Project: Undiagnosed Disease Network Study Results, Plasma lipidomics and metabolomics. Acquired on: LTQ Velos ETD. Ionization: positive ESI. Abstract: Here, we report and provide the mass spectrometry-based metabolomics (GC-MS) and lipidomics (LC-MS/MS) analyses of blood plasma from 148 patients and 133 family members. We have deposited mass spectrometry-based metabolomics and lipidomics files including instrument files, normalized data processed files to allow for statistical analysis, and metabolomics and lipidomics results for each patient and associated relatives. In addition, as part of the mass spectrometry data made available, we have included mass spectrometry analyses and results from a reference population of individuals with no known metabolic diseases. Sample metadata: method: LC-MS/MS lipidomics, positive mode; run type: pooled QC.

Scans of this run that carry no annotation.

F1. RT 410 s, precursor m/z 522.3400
peak(184.0730, 999); peak(104.1066, 383); peak(185.0766, 351); peak(186.0772, 219); peak(522.3445, 141); peak(105.1098, 109); peak(504.3341, 85); peak(503.3315, 36)

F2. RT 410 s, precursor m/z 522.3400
peak(503.3680, 999); peak(504.3393, 495); peak(184.0748, 269); peak(185.0790, 86); peak(186.0754, 29)

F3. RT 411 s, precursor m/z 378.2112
peak(360.2821, 999); peak(361.2013, 654); peak(99.0116, 593); peak(97.0348, 408); peak(359.3576, 396); peak(115.0776, 393); peak(157.1133, 298); peak(113.1281, 285); peak(141.1612, 258); peak(111.1205, 231); peak(123.1330, 208); peak(248.1846, 199); peak(101.1032, 184); peak(137.1134, 146)

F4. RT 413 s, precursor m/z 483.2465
peak(184.0731, 999); peak(483.2477, 991); peak(104.1067, 399); peak(146.9816, 228); peak(337.2733, 121); peak(464.3130, 118); peak(185.0767, 39); peak(439.2220, 31); peak(299.2573, 30); peak(258.1094, 24)

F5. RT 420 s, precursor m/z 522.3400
peak(504.4047, 999); peak(503.4446, 401); peak(184.0745, 218); peak(185.1018, 91); peak(186.1191, 52); peak(502.4488, 35); peak(505.0260, 30); peak(486.5304, 27); peak(461.2828, 22)

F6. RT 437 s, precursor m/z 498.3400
peak(184.0731, 999); peak(185.0767, 382); peak(186.0775, 274); peak(104.1067, 58); peak(480.3337, 32); peak(498.3470, 29); peak(105.1098, 22)

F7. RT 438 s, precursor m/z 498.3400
peak(184.0570, 999); peak(479.4310, 927); peak(480.4037, 706); peak(185.1029, 369); peak(186.0962, 137); peak(478.4215, 49); peak(104.0466, 21)

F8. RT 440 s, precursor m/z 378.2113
peak(360.3460, 999); peak(361.3186, 722); peak(99.0320, 464); peak(115.0746, 440); peak(359.2966, 410); peak(157.1015, 354); peak(248.2332, 338); peak(113.0445, 277); peak(141.0650, 267); peak(123.1228, 266); peak(318.2767, 199); peak(95.0631, 173); peak(155.0584, 169); peak(342.1571, 162)

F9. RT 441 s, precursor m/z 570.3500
peak(552.3560, 999); peak(553.4058, 229); peak(184.0495, 175); peak(510.3094, 110); peak(511.2813, 38); peak(509.3374, 23)

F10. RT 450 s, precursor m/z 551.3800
peak(146.9815, 999); peak(492.3065, 970); peak(346.3326, 560); peak(551.3807, 194); peak(368.3143, 58)

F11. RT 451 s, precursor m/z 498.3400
peak(184.0730, 999); peak(104.1066, 386); peak(185.0766, 320); peak(498.3446, 259); peak(186.0772, 142); peak(105.1098, 120); peak(479.3311, 91); peak(480.3340, 76)

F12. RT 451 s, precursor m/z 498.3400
peak(479.4403, 999); peak(184.2280, 390); peak(480.2243, 374); peak(185.1169, 124); peak(186.1441, 27)

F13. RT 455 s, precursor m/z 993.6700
peak(184.0730, 999); peak(497.3425, 633); peak(104.1067, 627); peak(496.3393, 430); peak(498.3447, 421); peak(185.0767, 194); peak(105.1099, 115); peak(479.3316, 106); peak(480.3343, 76); peak(478.3288, 76); peak(186.0774, 66); peak(258.1097, 27)

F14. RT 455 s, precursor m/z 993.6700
peak(497.4215, 999); peak(496.4786, 817); peak(498.3915, 492); peak(600.5551, 456); peak(601.5351, 295); peak(599.5704, 272); peak(479.4045, 160); peak(478.4052, 122); peak(480.4893, 84); peak(511.4317, 67); peak(510.5139, 55); peak(512.4140, 37)

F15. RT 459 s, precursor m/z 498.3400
peak(184.0730, 999); peak(104.1066, 439); peak(185.0766, 344); peak(498.3449, 204); peak(186.0772, 190); peak(105.1099, 129); peak(480.3340, 88); peak(479.3309, 41)

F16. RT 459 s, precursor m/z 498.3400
peak(479.4648, 999); peak(480.4084, 389); peak(184.1204, 276); peak(185.0914, 96); peak(104.1387, 63); peak(478.7695, 43); peak(186.1121, 28); peak(105.1263, 27)

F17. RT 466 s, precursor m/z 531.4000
peak(184.0730, 999); peak(104.1066, 409); peak(185.0767, 319); peak(186.0774, 185); peak(105.1098, 120); peak(513.3934, 76); peak(512.3911, 55)

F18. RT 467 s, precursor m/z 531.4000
peak(512.4554, 999); peak(513.4431, 477); peak(184.0743, 252); peak(185.0937, 75); peak(186.1842, 29)

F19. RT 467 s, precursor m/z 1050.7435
peak(184.0731, 999); peak(104.1067, 589); peak(529.3984, 523); peak(522.3553, 506); peak(523.3582, 155); peak(530.4019, 147); peak(511.3881, 90); peak(504.3445, 89); peak(185.0768, 44); peak(505.3483, 30); peak(258.1098, 30); peak(105.1099, 27); peak(512.3919, 26)

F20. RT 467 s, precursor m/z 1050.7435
peak(522.3766, 999); peak(529.4222, 985); peak(625.4559, 365); peak(632.5402, 343); peak(511.4198, 161); peak(504.3611, 161); peak(528.7631, 84); peak(536.3885, 70); peak(543.4503, 70); peak(523.3091, 32); peak(631.7293, 27); peak(991.7101, 20)

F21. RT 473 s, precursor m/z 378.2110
peak(360.3143, 999); peak(361.1918, 777); peak(99.0522, 550); peak(157.1830, 513); peak(115.1108, 390); peak(195.1943, 314); peak(97.1330, 303); peak(113.0287, 287); peak(248.2071, 286); peak(359.3563, 285); peak(141.1358, 248); peak(111.1446, 244); peak(196.2176, 239); peak(123.0730, 226)

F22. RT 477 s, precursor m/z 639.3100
peak(583.2478, 999); peak(582.2446, 330); peak(527.1854, 312); peak(526.1825, 180); peak(639.3102, 168); peak(394.0887, 86); peak(395.0906, 68); peak(393.0855, 49); peak(337.0226, 32); peak(338.0262, 32); peak(525.1776, 32); peak(581.2421, 28); peak(471.1234, 27); peak(470.1187, 24)

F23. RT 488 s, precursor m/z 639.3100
peak(583.2479, 999); peak(527.1851, 291); peak(582.2443, 224); peak(639.3109, 176); peak(526.1826, 138); peak(394.0883, 66); peak(395.0902, 62); peak(393.0849, 39); peak(337.0220, 39); peak(471.1215, 22); peak(339.0278, 21); peak(470.1209, 20)

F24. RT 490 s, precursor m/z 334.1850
peak(317.2321, 999); peak(316.2865, 574); peak(113.0688, 209); peak(97.0728, 196); peak(299.1877, 180); peak(101.1257, 179); peak(99.1284, 168); peak(115.1432, 166); peak(274.2852, 159); peak(157.1387, 153); peak(215.2547, 130); peak(149.1655, 124); peak(123.0837, 119); peak(169.1977, 116)

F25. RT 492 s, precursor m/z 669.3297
peak(369.1829, 999); peak(613.2705, 758); peak(557.2077, 492); peak(313.1207, 357); peak(669.3330, 325); peak(614.2734, 294); peak(181.0265, 250); peak(370.1866, 228); peak(558.2103, 161); peak(283.1101, 151); peak(245.0942, 102); peak(314.1240, 61); peak(227.0473, 41); peak(189.0316, 40)

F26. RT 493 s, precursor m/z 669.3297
peak(613.9358, 999); peak(613.2793, 669); peak(558.2104, 382); peak(557.0475, 26)

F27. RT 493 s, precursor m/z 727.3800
peak(669.3299, 999); peak(727.3828, 394); peak(613.2689, 361); peak(369.1828, 83); peak(557.2049, 38)

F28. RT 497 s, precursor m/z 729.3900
peak(671.4062, 999); peak(670.4202, 641); peak(669.4469, 102)

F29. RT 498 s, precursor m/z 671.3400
peak(614.2704, 999); peak(370.1851, 929); peak(615.2741, 797); peak(369.1815, 658); peak(558.2079, 543); peak(671.3337, 431); peak(559.2106, 365); peak(371.1877, 343); peak(181.0255, 258); peak(313.1189, 246); peak(314.1225, 228); peak(557.2055, 128); peak(613.2655, 118); peak(283.1087, 98)

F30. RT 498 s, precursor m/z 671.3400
peak(614.4362, 999); peak(615.2698, 488); peak(613.6910, 210); peak(558.2370, 59); peak(370.2075, 56); peak(369.1969, 43); peak(559.2358, 29)

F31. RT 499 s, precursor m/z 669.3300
peak(369.1818, 999); peak(613.2683, 977); peak(557.2058, 554); peak(669.3304, 461); peak(313.1194, 284); peak(181.0257, 162); peak(283.1091, 110); peak(245.0934, 73); peak(501.1437, 37); peak(383.1977, 32); peak(339.1714, 32); peak(189.0307, 29); peak(353.1872, 26); peak(227.0467, 26)

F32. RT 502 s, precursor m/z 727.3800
peak(669.3292, 999); peak(727.3805, 382); peak(613.2691, 296); peak(369.1808, 73); peak(123.8310, 36); peak(390.0740, 35); peak(616.5015, 35); peak(705.1821, 34); peak(656.7113, 34); peak(627.3910, 34); peak(292.2616, 33); peak(397.0492, 33); peak(277.8210, 32); peak(412.0491, 32)

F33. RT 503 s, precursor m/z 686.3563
peak(669.4340, 999); peak(668.5448, 173); peak(651.4504, 118); peak(627.4836, 90); peak(468.1865, 77); peak(626.4055, 72); peak(667.7514, 67); peak(473.3028, 62); peak(431.2574, 52); peak(184.1075, 46); peak(565.3101, 40); peak(625.4586, 38); peak(556.4777, 37); peak(628.4669, 36)

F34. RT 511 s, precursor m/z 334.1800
peak(317.2872, 999); peak(316.1381, 611); peak(215.2015, 244); peak(97.0636, 225); peak(171.0806, 212); peak(113.1468, 208); peak(299.3047, 201); peak(123.1199, 198); peak(109.0873, 197); peak(157.1277, 181); peak(169.2010, 169); peak(274.1856, 151); peak(131.0852, 144); peak(99.1048, 142)

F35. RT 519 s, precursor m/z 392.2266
peak(374.2935, 999); peak(375.1772, 974); peak(373.3325, 486); peak(279.2544, 343); peak(99.0229, 318); peak(357.2450, 296); peak(112.9960, 282); peak(148.9951, 245); peak(157.0752, 237); peak(114.9550, 230); peak(280.1659, 205); peak(293.2863, 199); peak(195.2214, 198); peak(356.3231, 176)

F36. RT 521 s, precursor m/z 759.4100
peak(401.2076, 999); peak(283.2625, 679); peak(701.3572, 497); peak(284.2661, 346); peak(245.0929, 95); peak(133.0858, 79); peak(184.0732, 62); peak(371.1975, 60); peak(241.0610, 48); peak(301.1546, 25); peak(177.1117, 24); peak(123.0410, 21)

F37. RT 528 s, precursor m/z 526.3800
peak(184.0729, 999); peak(185.0766, 399); peak(186.0772, 274); peak(526.3813, 160); peak(508.3681, 56); peak(283.2621, 53); peak(104.1068, 38); peak(199.1320, 36)

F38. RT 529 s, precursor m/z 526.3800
peak(508.4042, 999); peak(184.0819, 946); peak(507.4200, 435); peak(185.0470, 371); peak(186.0273, 191); peak(509.3893, 149); peak(506.4958, 37)

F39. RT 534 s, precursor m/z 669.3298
peak(369.1816, 999); peak(613.2679, 904); peak(557.2056, 547); peak(669.3300, 396); peak(313.1193, 322); peak(181.0257, 175); peak(283.1089, 118); peak(245.0933, 78); peak(501.1424, 39); peak(383.1973, 32); peak(353.1873, 31); peak(227.0464, 30); peak(339.1716, 29); peak(189.0308, 27)

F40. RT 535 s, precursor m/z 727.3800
peak(669.4457, 999); peak(709.4410, 747); peak(667.5004, 736); peak(597.4313, 663); peak(381.2382, 439); peak(653.5788, 416); peak(629.3141, 296); peak(437.2833, 287); peak(365.3280, 276); peak(427.3576, 275); peak(511.3152, 275); peak(581.3315, 269); peak(367.2964, 267); peak(668.7347, 258)

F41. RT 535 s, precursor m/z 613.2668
peak(313.1192, 999); peak(557.2056, 648); peak(369.1817, 253); peak(613.2679, 238); peak(283.1089, 129); peak(245.0933, 90); peak(181.0257, 83); peak(501.1428, 78); peak(227.0465, 61); peak(189.0307, 53); peak(297.1244, 27); peak(327.1353, 27); peak(257.0570, 26); peak(175.0152, 22)

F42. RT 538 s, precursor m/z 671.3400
peak(615.2741, 999); peak(370.1854, 797); peak(614.2706, 609); peak(369.1816, 559); peak(671.3306, 517); peak(371.1877, 467); peak(559.2112, 441); peak(558.2082, 426); peak(314.1230, 214); peak(181.0255, 202); peak(313.1192, 182); peak(315.1255, 102); peak(557.2053, 101); peak(283.1092, 96)

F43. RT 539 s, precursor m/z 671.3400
peak(614.3656, 999); peak(615.3192, 708); peak(653.5403, 254); peak(654.5494, 194); peak(613.4658, 165); peak(283.2728, 96); peak(558.2683, 64); peak(370.2207, 53); peak(593.3930, 47); peak(369.2092, 40); peak(559.2858, 39); peak(284.2692, 36); peak(371.2028, 23); peak(639.3671, 23)

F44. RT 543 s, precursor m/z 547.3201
peak(487.3356, 999); peak(529.4919, 822); peak(488.3617, 501); peak(528.5887, 179); peak(530.3981, 178); peak(511.3371, 114); peak(417.2792, 104); peak(433.4415, 77); peak(459.2828, 72); peak(485.4073, 62); peak(512.3355, 60); peak(489.4115, 57); peak(503.2182, 55); peak(501.6605, 41)

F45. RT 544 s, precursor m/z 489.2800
peak(471.4395, 999); peak(480.8318, 387); peak(472.2932, 349); peak(445.3162, 212); peak(429.2842, 209); peak(470.5405, 161); peak(401.3045, 143); peak(431.1903, 129); peak(453.4330, 127); peak(454.2357, 100); peak(443.2806, 83); peak(415.2960, 82); peak(359.3019, 78); peak(433.2220, 73)

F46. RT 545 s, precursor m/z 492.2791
peak(474.4159, 999); peak(473.4114, 805); peak(475.3159, 625); peak(362.2491, 331); peak(432.3102, 278); peak(457.2282, 277); peak(483.3877, 241); peak(113.1261, 127); peak(156.9595, 121); peak(447.5189, 102); peak(455.5351, 100); peak(431.4363, 98); peak(429.3850, 95); peak(403.4168, 95)

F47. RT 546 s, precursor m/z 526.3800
peak(184.0730, 999); peak(104.1067, 398); peak(185.0767, 321); peak(526.3763, 185); peak(186.0774, 155); peak(105.1098, 117); peak(508.3658, 89); peak(507.3634, 81)

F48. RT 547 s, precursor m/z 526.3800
peak(507.4458, 999); peak(184.1332, 246); peak(508.2799, 199); peak(185.0958, 70)

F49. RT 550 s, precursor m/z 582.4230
peak(524.4596, 999); peak(565.4650, 975); peak(283.2902, 214); peak(526.4037, 29); peak(563.9173, 21)

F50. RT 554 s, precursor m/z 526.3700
peak(184.0728, 999); peak(104.1065, 463); peak(185.0764, 401); peak(526.3759, 255); peak(186.0771, 255); peak(105.1098, 143); peak(508.3650, 111); peak(343.3106, 23)

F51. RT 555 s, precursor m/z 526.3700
peak(508.4505, 999); peak(507.4919, 836); peak(184.1194, 314); peak(185.1056, 114); peak(506.4895, 47); peak(186.0943, 40)

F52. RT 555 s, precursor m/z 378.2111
peak(360.3054, 999); peak(361.1721, 979); peak(98.9955, 623); peak(115.1461, 601); peak(157.0958, 511); peak(97.0876, 432); peak(123.1224, 404); peak(100.9509, 364); peak(113.1432, 332); peak(318.3220, 308); peak(141.0796, 304); peak(248.1541, 294); peak(359.2445, 285); peak(289.3391, 248)

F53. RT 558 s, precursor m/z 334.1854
peak(317.2294, 999); peak(316.2224, 851); peak(97.1307, 315); peak(215.1176, 274); peak(171.1068, 260); peak(115.1499, 259); peak(169.1272, 253); peak(157.1087, 203); peak(166.9721, 196); peak(299.2448, 177); peak(204.1539, 161); peak(257.2998, 126); peak(111.0773, 120); peak(149.0856, 116)

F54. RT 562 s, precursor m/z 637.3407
peak(637.3403, 999); peak(353.1869, 989); peak(581.2808, 960); peak(525.2193, 241); peak(165.0307, 136); peak(297.1245, 120); peak(241.0620, 70); peak(356.2183, 34); peak(355.2145, 30); peak(525.1483, 28); peak(229.0982, 25); peak(393.0853, 24); peak(239.0823, 21)

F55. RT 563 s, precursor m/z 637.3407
peak(581.2832, 999); peak(353.1848, 116); peak(525.2008, 50); peak(581.9294, 24)

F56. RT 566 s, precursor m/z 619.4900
peak(339.2725, 999); peak(601.4561, 51); peak(337.2355, 39); peak(340.0073, 31); peak(338.3978, 25); peak(559.4595, 24)

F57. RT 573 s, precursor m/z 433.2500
peak(415.4059, 999); peak(416.2997, 400); peak(397.4769, 119); peak(373.2572, 111); peak(387.4331, 89); peak(375.3025, 73); peak(414.2891, 71); peak(345.2823, 70); peak(321.1920, 61); peak(322.9909, 57); peak(165.1654, 56); peak(389.4025, 48); peak(275.1509, 44); peak(398.3215, 44)

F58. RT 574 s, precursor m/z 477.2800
peak(459.4000, 999); peak(283.3008, 440); peak(441.4246, 242); peak(460.3862, 222); peak(417.3148, 147); peak(458.3894, 134); peak(419.3058, 86); peak(431.4979, 82); peak(363.3232, 70); peak(415.4243, 56); peak(468.6894, 53); peak(389.3519, 49); peak(347.3040, 49); peak(403.3205, 45)

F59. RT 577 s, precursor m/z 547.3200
peak(529.4907, 999); peak(487.3679, 429); peak(309.2965, 410); peak(530.3596, 406); peak(528.7040, 338); peak(417.2809, 179); peak(489.3098, 153); peak(459.1927, 140); peak(512.4179, 122); peak(488.4451, 113); peak(511.3676, 111); peak(503.3125, 105); peak(501.4643, 74); peak(485.4405, 68)

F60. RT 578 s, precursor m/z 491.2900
peak(473.3001, 999); peak(474.2762, 244); peak(431.3234, 211); peak(445.4334, 130); peak(403.3044, 121); peak(447.2880, 120); peak(482.9577, 110); peak(433.3367, 98); peak(455.4801, 71); peak(361.2333, 70); peak(429.4792, 68); peak(377.3585, 68); peak(391.3697, 66); peak(417.3538, 65)

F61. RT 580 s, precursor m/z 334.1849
peak(317.2451, 999); peak(316.2906, 660); peak(101.0741, 301); peak(171.1662, 295); peak(97.1012, 287); peak(109.0981, 247); peak(115.0785, 235); peak(169.1845, 226); peak(157.1385, 201); peak(215.2670, 196); peak(149.1451, 186); peak(123.0712, 185); peak(299.1233, 171); peak(99.1062, 153)

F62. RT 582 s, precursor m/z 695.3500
peak(677.4960, 999); peak(565.3879, 610); peak(635.6249, 486); peak(607.2068, 451); peak(637.5845, 348); peak(676.4892, 340); peak(581.3140, 279); peak(509.2728, 253); peak(634.8967, 250); peak(465.3337, 250); peak(507.2956, 240); peak(621.5552, 240); peak(636.8943, 220); peak(678.5367, 215)

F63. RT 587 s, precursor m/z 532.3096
peak(515.5039, 999); peak(497.4660, 280); peak(524.8752, 198); peak(516.3564, 142); peak(473.3336, 140); peak(475.4254, 104); peak(403.3685, 102); peak(498.2480, 90); peak(445.3844, 84); peak(419.3523, 74); peak(489.1283, 52); peak(265.1963, 51); peak(459.4015, 50); peak(279.2339, 48)

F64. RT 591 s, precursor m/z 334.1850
peak(317.1718, 999); peak(316.2587, 632); peak(101.0653, 510); peak(169.1495, 301); peak(97.1329, 270); peak(113.1509, 268); peak(123.1621, 260); peak(171.1814, 251); peak(274.2653, 224); peak(125.1198, 206); peak(99.0704, 194); peak(157.1465, 182); peak(215.1924, 179); peak(155.1683, 151)

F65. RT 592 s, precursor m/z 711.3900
peak(369.1815, 999); peak(447.1683, 290); peak(653.3353, 106); peak(621.3082, 53); peak(597.2724, 41)

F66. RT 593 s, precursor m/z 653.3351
peak(369.1817, 999); peak(447.1686, 314); peak(181.0257, 293); peak(653.3401, 125); peak(597.2157, 115); peak(541.1581, 68); peak(621.3102, 59); peak(147.1168, 34); peak(267.1505, 32); peak(311.1399, 25); peak(353.1876, 24); peak(391.1068, 23); peak(409.0624, 22); peak(329.0966, 21)

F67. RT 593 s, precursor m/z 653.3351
peak(369.1974, 999); peak(597.2856, 324); peak(447.1835, 277); peak(621.3577, 27)

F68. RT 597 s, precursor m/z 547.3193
peak(529.5106, 999); peak(530.4698, 472); peak(528.6384, 342); peak(417.2440, 328); peak(487.4380, 268); peak(511.5635, 146); peak(309.3514, 129); peak(459.3073, 124); peak(512.4059, 121); peak(489.3516, 98); peak(471.4240, 76); peak(488.7011, 73); peak(485.4701, 73); peak(431.3434, 69)

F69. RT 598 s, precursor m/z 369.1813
peak(351.2800, 999); peak(181.0542, 770); peak(309.2251, 361); peak(327.0679, 236); peak(239.1157, 227); peak(281.1785, 211); peak(123.0248, 178); peak(237.1844, 165); peak(323.2683, 161); peak(333.2779, 156); peak(243.2456, 134); peak(311.2310, 132); peak(209.0257, 130); peak(350.3642, 126)

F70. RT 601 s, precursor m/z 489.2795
peak(471.3849, 999); peak(472.3679, 398); peak(480.8378, 333); peak(470.5111, 312); peak(445.3675, 190); peak(429.3239, 187); peak(453.2372, 161); peak(401.1910, 127); peak(431.3839, 122); peak(454.3416, 109); peak(359.2466, 87); peak(415.2825, 75); peak(443.4512, 74); peak(283.1348, 56)

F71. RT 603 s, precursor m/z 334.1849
peak(317.2347, 999); peak(316.3393, 870); peak(169.1516, 285); peak(157.1329, 278); peak(123.1428, 244); peak(115.1158, 238); peak(299.2255, 199); peak(113.1534, 195); peak(109.0795, 181); peak(171.2173, 165); peak(99.1049, 153); peak(149.0739, 146); peak(215.2283, 130); peak(298.2270, 127)

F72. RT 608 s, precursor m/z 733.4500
peak(716.5110, 999); peak(688.3437, 620); peak(715.3497, 615); peak(673.3292, 532); peak(635.4991, 460); peak(603.2460, 382); peak(698.4760, 260); peak(675.3892, 193); peak(645.4843, 168); peak(687.4315, 155); peak(473.4280, 136); peak(547.4333, 132); peak(545.4918, 129); peak(659.5074, 127)

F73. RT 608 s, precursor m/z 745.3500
peak(184.0728, 999); peak(687.2938, 109); peak(123.0415, 92); peak(133.0857, 92); peak(195.0982, 70); peak(185.0757, 59); peak(631.2341, 49); peak(181.0826, 48); peak(253.1041, 36); peak(177.1112, 36); peak(137.0569, 35); peak(295.1514, 33); peak(255.1177, 31); peak(197.0769, 29)

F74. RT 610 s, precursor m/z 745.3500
peak(727.4323, 999); peak(687.3871, 550); peak(728.6832, 511); peak(685.3208, 387); peak(615.3973, 305); peak(184.1576, 203); peak(657.5568, 100); peak(557.2552, 99); peak(728.0657, 98); peak(686.6937, 90); peak(279.2134, 84); peak(441.1900, 76); peak(710.5271, 74); peak(513.2473, 71)

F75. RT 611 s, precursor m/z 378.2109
peak(360.3081, 999); peak(361.1743, 509); peak(99.0368, 508); peak(157.1197, 497); peak(343.0919, 348); peak(248.1852, 335); peak(115.0566, 299); peak(123.1315, 254); peak(141.1309, 250); peak(113.0194, 213); peak(97.1190, 204); peak(111.1155, 168); peak(318.3875, 154); peak(142.1365, 145)

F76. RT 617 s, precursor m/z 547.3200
peak(529.5356, 999); peak(530.3967, 349); peak(528.6829, 328); peak(487.3788, 183); peak(417.3671, 178); peak(511.3996, 125); peak(489.3163, 92); peak(459.4465, 87); peak(512.3671, 80); peak(501.4016, 76); peak(503.3645, 64); peak(403.3946, 61); peak(485.4955, 58); peak(473.1899, 51)

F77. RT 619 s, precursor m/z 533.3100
peak(515.5283, 999); peak(497.5025, 326); peak(524.9409, 162); peak(473.3605, 153); peak(516.4243, 140); peak(514.6575, 98); peak(403.4206, 95); peak(475.4411, 89); peak(487.5399, 87); peak(445.3754, 69); peak(498.4114, 58); peak(417.3661, 48); peak(489.3063, 39); peak(457.3978, 39)

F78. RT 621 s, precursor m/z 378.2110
peak(360.2681, 999); peak(361.1664, 766); peak(115.0528, 451); peak(99.0211, 421); peak(97.0533, 389); peak(157.1538, 363); peak(248.1619, 353); peak(113.0834, 336); peak(123.1475, 292); peak(111.0434, 268); peak(101.1155, 261); peak(318.1192, 229); peak(343.2523, 199); peak(141.1363, 190)

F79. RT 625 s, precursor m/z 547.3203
peak(529.4990, 999); peak(528.6703, 500); peak(530.4230, 332); peak(417.3601, 164); peak(487.4435, 122); peak(489.3534, 118); peak(459.4198, 95); peak(512.3845, 94); peak(503.3065, 93); peak(511.4936, 73); peak(447.3003, 67); peak(265.2522, 61); peak(501.5204, 51); peak(515.4242, 50)

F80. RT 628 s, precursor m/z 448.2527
peak(431.2299, 999); peak(430.3354, 472); peak(413.0926, 385); peak(141.1539, 260); peak(169.1741, 233); peak(318.1881, 231); peak(290.1945, 206); peak(99.0299, 149); peak(109.1431, 137); peak(289.2069, 129); peak(403.2485, 129); peak(115.1436, 125); peak(371.2115, 123); peak(388.2882, 120)

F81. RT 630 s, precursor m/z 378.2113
peak(360.2988, 999); peak(361.2126, 775); peak(99.0527, 525); peak(113.1268, 518); peak(157.0892, 495); peak(123.1304, 294); peak(343.1852, 283); peak(248.1174, 282); peak(141.1529, 242); peak(318.2360, 231); peak(139.0927, 188); peak(142.1343, 145); peak(289.2990, 124); peak(319.2079, 120)

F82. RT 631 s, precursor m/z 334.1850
peak(317.2083, 999); peak(316.2584, 539); peak(101.0638, 360); peak(171.0694, 342); peak(109.0895, 233); peak(113.0770, 205); peak(169.1201, 200); peak(96.9770, 178); peak(149.1060, 169); peak(115.1139, 156); peak(274.1394, 151); peak(167.1532, 148); peak(99.0709, 137); peak(157.1357, 135)

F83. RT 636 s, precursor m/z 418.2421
peak(401.3159, 999); peak(359.1367, 231); peak(402.2727, 218); peak(363.1824, 170); peak(383.2972, 142); peak(331.2831, 137); peak(375.2590, 86); peak(275.1044, 83); peak(373.2460, 81); peak(384.2323, 77); peak(361.3033, 73); peak(335.2344, 68); peak(321.2324, 61); peak(123.1379, 60)

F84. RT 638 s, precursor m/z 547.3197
peak(529.5204, 999); peak(528.7125, 316); peak(530.4257, 288); peak(487.3788, 176); peak(489.3971, 119); peak(511.5178, 106); peak(417.3815, 104); peak(459.4215, 77); peak(512.4503, 62); peak(265.2585, 54); peak(471.3948, 48); peak(433.3281, 48); peak(485.4706, 48); peak(503.3716, 45)

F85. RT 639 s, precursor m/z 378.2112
peak(360.2805, 999); peak(361.2003, 938); peak(99.0685, 541); peak(156.9991, 489); peak(115.0683, 472); peak(97.0474, 464); peak(248.1723, 385); peak(113.1134, 337); peak(111.0641, 329); peak(123.1483, 313); peak(101.1280, 282); peak(318.2700, 246); peak(141.0711, 238); peak(343.2138, 170)

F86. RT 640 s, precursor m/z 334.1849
peak(317.2019, 999); peak(316.2222, 596); peak(101.0968, 248); peak(109.0434, 232); peak(97.0726, 220); peak(113.0520, 204); peak(99.0907, 184); peak(115.1450, 170); peak(169.0157, 168); peak(171.1390, 157); peak(215.0620, 156); peak(123.1185, 151); peak(149.1941, 139); peak(299.2392, 138)

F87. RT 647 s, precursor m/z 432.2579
peak(415.2768, 999); peak(416.2338, 500); peak(313.3188, 164); peak(373.1606, 131); peak(320.9598, 106); peak(312.3120, 101); peak(397.3331, 76); peak(311.3671, 73); peak(345.2698, 72); peak(387.3966, 71); peak(322.9062, 65); peak(319.0782, 64); peak(398.3159, 58); peak(375.3734, 57)

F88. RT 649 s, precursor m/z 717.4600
peak(700.5084, 999); peak(644.3681, 262); peak(699.5995, 113); peak(191.1447, 72); peak(532.2313, 62); peak(588.2140, 35); peak(410.2617, 23)

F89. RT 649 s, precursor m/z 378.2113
peak(360.2927, 999); peak(361.1781, 795); peak(157.1349, 546); peak(99.0526, 520); peak(97.0720, 407); peak(115.0811, 378); peak(248.1949, 376); peak(113.0846, 338); peak(101.0947, 309); peak(141.0227, 300); peak(343.1526, 249); peak(123.1142, 225); peak(318.2645, 219); peak(359.2695, 213)

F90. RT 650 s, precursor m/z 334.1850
peak(317.1886, 999); peak(316.2725, 638); peak(101.1226, 354); peak(169.0802, 288); peak(115.1370, 285); peak(97.1018, 272); peak(149.1027, 266); peak(299.2303, 238); peak(113.0925, 234); peak(109.0862, 229); peak(298.3508, 196); peak(157.0649, 188); peak(274.2095, 182); peak(141.1823, 154)

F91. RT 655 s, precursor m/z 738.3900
peak(548.2958, 999); peak(721.6004, 386); peak(720.5261, 381); peak(678.6088, 191); peak(608.4252, 188); peak(680.7094, 155); peak(333.2776, 154); peak(677.7869, 150); peak(719.5886, 139); peak(662.5341, 135); peak(679.7093, 113); peak(703.4686, 112); peak(617.6174, 109); peak(650.5695, 104)
